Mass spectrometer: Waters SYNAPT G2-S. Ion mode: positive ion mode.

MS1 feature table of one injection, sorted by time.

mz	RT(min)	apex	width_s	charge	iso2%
269.5652	1.53	1.1e3	8	-	-
538.1214	1.53	1.1e3	7	1	-
242.5590	1.53	1.0e3	7	-	-
231.0409	1.53	8.5e2	7	-	-
326.0538	1.53	8.0e2	9	-	-
267.0511	1.53	4.3e2	8	-	-
308.5812	1.53	4.3e2	7	-	-
290.0546	1.53	4.2e2	7	-	-
177.0318	1.53	3.9e2	9	-	-
276.5626	1.53	3.6e2	9	-	-
233.0556	1.53	2.9e2	9	-	-
352.5148	1.53	2.7e2	8	-	-
209.0028	1.53	2.7e2	8	-	-
270.0633	1.53	2.6e2	9	-	-
277.0645	1.53	2.4e2	7	-	-
233.0241	1.53	2.3e2	13	-	-
245.0589	1.53	2.1e2	18	-	-
138.9695	1.53	2.0e2	12	-	-
409.0806	1.56	1.2e3	9	-	-
84.0437	1.56	7.0e2	11	-	-
243.0413	1.56	6.8e2	8	-	-
360.9998	1.56	5.8e2	11	-	-
76.0387	1.56	5.2e2	9	-	-
666.0664	1.56	4.8e2	8	1	-
235.0183	1.56	4.7e2	10	-	-
257.0751	1.56	4.3e2	11	-	-
238.0481	1.56	2.7e2	5	-	-
362.0059	1.56	2.7e2	7	-	-
466.1002	1.56	2.4e2	9	-	-
261.5327	1.56	2.4e2	7	-	-
162.0209	1.56	2.3e2	9	-	-
167.9164	1.56	2.2e2	12	-	-
270.5649	1.56	2.1e2	11	-	-
110.9747	1.56	1.9e2	12	-	-
172.9764	1.56	1.8e2	11	-	-
467.0891	1.56	1.3e2	8	-	-
309.0766	1.56	1.3e2	11	-	-
365.0804	1.58	3.4e2	8	-	-
86.0957	1.58	2.6e2	8	-	-
182.9603	1.58	2.0e2	20	-	-
291.0617	1.58	1.4e2	11	-	-
360.0031	1.58	1.2e2	5	-	-
334.0396	1.60	5.4e2	9	2	-
291.1012	1.60	4.2e2	6	-	-
349.1071	1.60	3.8e2	6	-	-
202.9586	1.60	2.5e2	10	-	-
345.0276	1.60	2.4e2	9	-	-
210.9295	1.60	2.4e2	12	-	-
98.9607	1.62	3.4e2	21	-	-
259.0409	1.62	1.9e2	7	-	-
240.8860	1.62	1.6e2	11	-	-
155.9601	1.62	1.2e2	17	-	-
327.8456	1.62	1.2e2	8	-	-
411.9864	1.62	9.4e1	10	-	-
333.5414	1.64	2.8e2	11	-	-
249.8749	1.64	2.4e2	15	-	-
195.9312	1.64	1.8e2	11	-	-
318.0934	1.64	1.5e2	6	-	-
275.9906	1.64	1.5e2	7	-	-
359.9935	1.64	9.0e1	7	-	-
435.0706	1.66	5.7e2	16	-	-
117.9337	1.66	3.3e2	12	-	-
142.0477	1.66	1.3e2	14	-	-
249.8692	1.66	1.1e2	14	-	-
84.9592	1.67	4.7e2	9	-	-
317.0606	1.67	3.1e2	7	-	-
289.0871	1.67	3.0e2	8	-	-
158.9589	1.67	2.9e2	5	-	-
326.5526	1.67	2.2e2	8	-	-
301.0859	1.67	2.2e2	7	-	-
173.9653	1.67	1.0e2	12	-	-
169.9045	1.69	5.4e2	10	-	-
268.9089	1.69	2.0e2	4	-	-
666.0669	1.69	1.7e2	7	-	-
305.1193	1.71	3.4e2	5	-	-
231.0441	1.71	2.5e2	8	-	-
191.9309	1.71	1.8e2	21	-	-
413.2611	1.71	1.2e2	13	-	-
275.0720	1.72	4.9e2	5	-	-
138.0551	1.72	3.3e2	8	-	-
167.9145	1.72	2.1e2	10	-	-
213.8869	1.72	1.4e2	11	-	-
86.0956	1.73	4.5e2	6	-	-
156.0416	1.73	2.9e2	4	-	-
279.8611	1.73	1.3e2	10	-	-
140.9849	1.73	1.0e2	8	-	-
333.1116	1.75	6.0e2	5	-	-
280.0938	1.75	4.2e2	50	-	-
349.0866	1.75	3.1e2	5	-	-
145.9268	1.75	1.7e2	11	-	-
140.9240	1.75	1.4e2	8	-	-
308.0792	1.78	4.7e2	9	-	-
173.9601	1.78	2.8e2	10	-	-
334.0385	1.78	1.4e2	8	-	-
219.0540	1.78	9.5e1	9	-	-
236.9373	1.79	2.9e2	4	-	-
241.8816	1.79	1.7e2	20	-	-
275.1072	1.80	6.7e2	8	-	-
340.0768	1.80	8.2e1	6	-	-
191.9385	1.81	2.9e2	7	-	-
353.0111	1.81	9.7e1	8	-	-
113.9495	1.81	8.9e1	5	-	-
166.0706	1.82	4.0e2	3	-	-
201.8853	1.82	1.8e2	13	-	-
156.9602	1.83	3.3e2	10	-	-
194.9353	1.83	2.4e2	3	-	-
223.9049	1.83	2.2e2	9	-	-
333.1156	1.83	2.1e2	3	-	-
156.0752	1.83	1.6e2	5	-	-
294.8367	1.83	1.4e2	10	-	-
130.9653	1.84	5.7e2	18	-	-
366.0789	1.84	2.0e2	7	-	-
249.8811	1.84	1.7e2	4	-	-
262.8554	1.84	1.4e2	5	-	-
259.0386	1.85	1.5e2	5	-	-
139.9636	1.85	1.3e2	4	-	-
108.9602	1.85	8.6e1	3	-	-
195.9283	1.86	2.5e2	6	-	-
71.9395	1.86	2.0e2	4	-	-
381.0749	1.86	1.8e2	4	-	-
231.0427	1.86	1.7e2	4	-	-
307.8581	1.86	1.6e2	5	-	-
348.0656	1.86	1.4e2	6	-	-
261.0551	1.86	7.2e2	7	-	-
308.0892	1.86	5.3e2	6	-	-
151.9197	1.86	3.8e2	4	-	-
179.0466	1.86	3.0e2	14	-	-
241.1511	1.86	1.6e2	6	-	-
298.5642	1.87	3.2e2	4	-	-
257.8855	1.87	1.3e2	5	-	-
172.9770	1.87	8.0e1	3	-	-
152.9019	1.88	2.9e2	15	-	-
98.9709	1.88	2.0e2	2	-	-
218.9303	1.88	1.5e2	2	-	-
216.8615	1.88	1.5e2	6	-	-
243.0407	1.89	2.2e2	12	-	-
485.1141	1.89	1.1e2	13	-	-
451.0427	1.89	1.5e2	4	-	-
245.8662	1.89	1.1e2	2	-	-
167.9164	1.90	2.8e2	4	-	-
138.9703	1.90	1.8e2	5	-	-
242.5613	1.90	1.7e2	5	-	-
277.0290	1.90	1.2e2	3	-	-
245.0567	1.90	8.7e1	3	-	-
197.8988	1.90	3.3e2	4	-	-
111.9673	1.90	1.2e2	9	-	-
110.9745	1.90	1.1e2	1	-	-
619.9697	1.90	9.8e1	3	-	-
218.9265	1.91	3.7e2	4	-	-
307.8546	1.91	2.3e2	2	-	-
217.8586	1.91	1.6e2	3	-	-
234.9052	1.91	1.5e2	3	-	-
100.9315	1.91	1.2e2	3	-	-
333.1134	1.91	1.1e2	4	-	-
177.1257	1.91	1.1e2	10	-	-
139.9637	1.91	1.1e2	4	-	-
99.9690	1.92	2.6e2	4	-	-
115.9637	1.92	1.8e2	19	-	-
154.9638	1.92	1.6e2	9	-	-
131.9278	1.92	1.2e2	5	-	-
269.5643	1.93	1.8e2	3	-	-
181.9870	1.93	1.6e2	8	-	-
279.8608	1.93	1.1e2	3	-	-
156.0406	1.93	3.2e2	8	-	-
102.0123	1.93	2.3e2	4	-	-
236.9370	1.93	2.2e2	4	-	-
177.9465	1.93	1.6e2	4	-	-
280.0954	1.94	4.4e2	5	-	-
141.9820	1.94	2.5e2	2	-	-
413.2620	1.94	2.2e2	5	-	-
334.0387	1.94	1.4e2	4	-	-
153.9099	1.95	2.4e2	5	-	-
245.8630	1.95	1.9e2	27	-	-
223.9050	1.95	1.9e2	5	-	-
131.9490	1.95	1.3e2	6	-	-
169.9133	1.95	1.1e2	4	-	-
114.9642	1.96	1.2e2	4	-	-
191.9415	1.96	3.2e2	4	-	-
247.0410	1.96	2.5e2	8	-	-
173.0770	1.96	1.8e2	6	-	-
192.9232	1.96	1.5e2	4	-	-
210.9315	1.96	1.4e2	5	-	-
179.9882	1.96	1.2e2	3	-	-
326.0530	1.96	2.1e2	7	-	-
195.9289	1.96	1.9e2	3	-	-
182.9610	1.96	1.5e2	9	-	-
298.5660	1.97	5.5e2	6	-	-
409.0830	1.97	2.2e2	8	-	-
199.1779	1.97	1.9e2	3	-	-
316.0979	1.97	1.4e2	3	-	-
249.8800	1.97	1.2e2	2	-	-
157.9620	1.97	1.0e2	4	-	-
155.9487	1.97	8.5e1	9	-	-
139.9870	1.98	2.9e2	4	-	-
240.8850	1.98	2.6e2	5	-	-
138.9627	1.98	2.6e2	11	-	-
348.0655	1.98	1.5e2	2	-	-
139.9662	1.98	8.4e1	6	-	-
184.8830	1.99	2.3e2	6	-	-
177.9551	1.99	1.8e2	5	-	-
